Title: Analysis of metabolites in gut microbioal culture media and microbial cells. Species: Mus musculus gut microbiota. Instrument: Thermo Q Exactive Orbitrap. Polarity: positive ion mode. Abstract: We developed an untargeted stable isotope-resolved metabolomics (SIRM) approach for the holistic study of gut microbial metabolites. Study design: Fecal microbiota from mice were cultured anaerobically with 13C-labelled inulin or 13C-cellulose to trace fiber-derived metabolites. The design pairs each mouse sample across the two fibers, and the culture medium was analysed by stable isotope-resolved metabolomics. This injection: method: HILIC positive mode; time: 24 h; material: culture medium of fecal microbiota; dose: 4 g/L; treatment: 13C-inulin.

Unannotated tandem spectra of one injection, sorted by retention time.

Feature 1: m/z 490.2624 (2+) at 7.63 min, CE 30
#m/e	Abundance
116.071	999
129.102	843
86.097	686
215.139	672
101.071	530
110.071	519
70.066	497
173.092	410
197.128	406
216.134	403
182.081	390
145.078	258
84.045	249
165.055	246
253.129	205
136.076	204
235.119	200
72.081	195
225.123	168
102.055	158
156.077	156
84.081	154
176.092	152
494.271	144
151.070	139
148.060	128
144.075	128
150.067	121
244.129	117
251.150	114
605.302	109
147.076	97
143.072	96
194.103	96
219.043	95
333.212	94

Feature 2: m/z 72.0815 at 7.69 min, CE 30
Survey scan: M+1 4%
#m/e	Abundance
72.081	999
55.055	919
57.058	199
70.066	176
56.058	49
56.050	37
53.039	29

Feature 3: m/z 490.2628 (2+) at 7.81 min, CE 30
#m/e	Abundance
116.071	999
86.097	875
215.139	644
101.071	553
129.102	522
70.066	469
197.128	457
110.071	387
84.045	293
102.055	237
182.081	236
216.134	236
245.076	218
229.118	184
235.119	178
253.129	176
165.055	171
225.123	161
494.271	153
227.066	146
251.150	145
136.076	138
156.077	135
84.081	132
605.303	130
244.128	112
173.092	108
243.134	105
148.060	103
147.076	102
222.990	98
72.081	97
609.336	91
116.985	89
130.050	86
129.066	83

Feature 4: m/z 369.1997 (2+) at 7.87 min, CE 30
#m/e	Abundance
116.071	999
70.066	477
110.071	282
84.045	167
129.102	134
119.072	110
101.071	107
288.666	106
211.129	102
134.091	98
156.077	98
177.999	97
302.663	94
84.081	83
224.132	78
86.097	70
577.308	69
251.150	67
289.156	67
210.126	65
311.668	63
146.027	54
117.074	54
235.118	54
74.079	53
130.050	51
223.129	51
70.029	51
253.129	50
147.076	48
450.232	46
468.244	46
133.087	46
605.303	41
205.994	40
83.061	40

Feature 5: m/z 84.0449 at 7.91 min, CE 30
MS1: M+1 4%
#m/e	Abundance
84.045	999
56.050	482
57.071	33
67.055	30
57.054	18
53.003	18
55.055	12
82.066	10
57.034	9
68.050	8
69.058	5

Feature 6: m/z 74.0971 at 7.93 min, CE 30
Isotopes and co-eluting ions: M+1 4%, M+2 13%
#m/e	Abundance
74.097	999
55.055	281
72.081	248
57.058	65
56.050	33
56.058	26
57.062	26
58.065	12
53.039	7
57.034	7
58.061	6

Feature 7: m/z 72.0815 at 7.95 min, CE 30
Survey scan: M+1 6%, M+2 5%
#m/e	Abundance
55.055	999
72.081	826
70.066	311
57.058	221
56.058	53
56.050	37
53.039	31

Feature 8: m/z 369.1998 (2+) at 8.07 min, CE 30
#m/e	Abundance
116.071	999
70.066	477
110.071	257
84.045	198
101.071	130
302.663	121
129.102	117
288.666	103
251.150	89
156.077	86
577.308	80
119.072	77
86.097	75
211.129	67
70.029	66
253.129	62
147.076	62
289.155	61
117.074	61
235.118	60
130.050	57
84.081	54
468.244	54
450.232	51
311.669	51
134.091	49
224.132	48
83.061	46
605.302	46
226.082	44
129.066	41
440.249	40
303.166	40
494.308	38
494.271	38
355.161	35

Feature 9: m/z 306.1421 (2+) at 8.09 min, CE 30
#m/e	Abundance
72.081	999
156.077	288
86.097	223
70.066	160
146.027	138
129.102	128
110.071	112
130.050	98
289.160	94
160.042	84
271.149	82
148.060	80
116.071	71
55.055	61
172.096	58
184.042	56
73.085	55
397.182	54
84.081	53
157.061	51
150.058	50
102.055	49
512.209	48
104.053	48
288.183	45
340.161	43
241.097	42
287.069	41
200.037	40
84.045	39
157.097	37
126.055	37
132.011	37
191.066	37
153.066	36
162.022	36

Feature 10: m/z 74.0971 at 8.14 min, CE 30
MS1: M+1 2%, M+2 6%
#m/e	Abundance
74.097	999
72.081	165
55.055	123
57.058	26
56.050	18
57.062	12
56.058	12

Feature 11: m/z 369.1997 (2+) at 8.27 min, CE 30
#m/e	Abundance
116.071	999
70.066	481
110.071	335
119.072	279
134.091	262
211.129	236
224.132	197
84.045	185
156.077	185
371.203	162
225.098	131
129.102	128
74.079	120
101.071	110
210.126	99
84.081	93
288.665	93
302.663	93
251.150	91
223.129	88
133.087	81
86.097	77
118.068	70
70.029	68
117.074	66
253.129	65
235.118	62
577.308	58
311.669	53
226.082	52
468.245	49
253.093	47
104.044	46
117.047	42
440.250	41
289.158	41

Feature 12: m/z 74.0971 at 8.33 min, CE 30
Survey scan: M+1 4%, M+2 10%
#m/e	Abundance
74.097	999
72.081	157
55.055	131
57.058	30
57.062	24
56.050	14
56.058	14
58.065	11
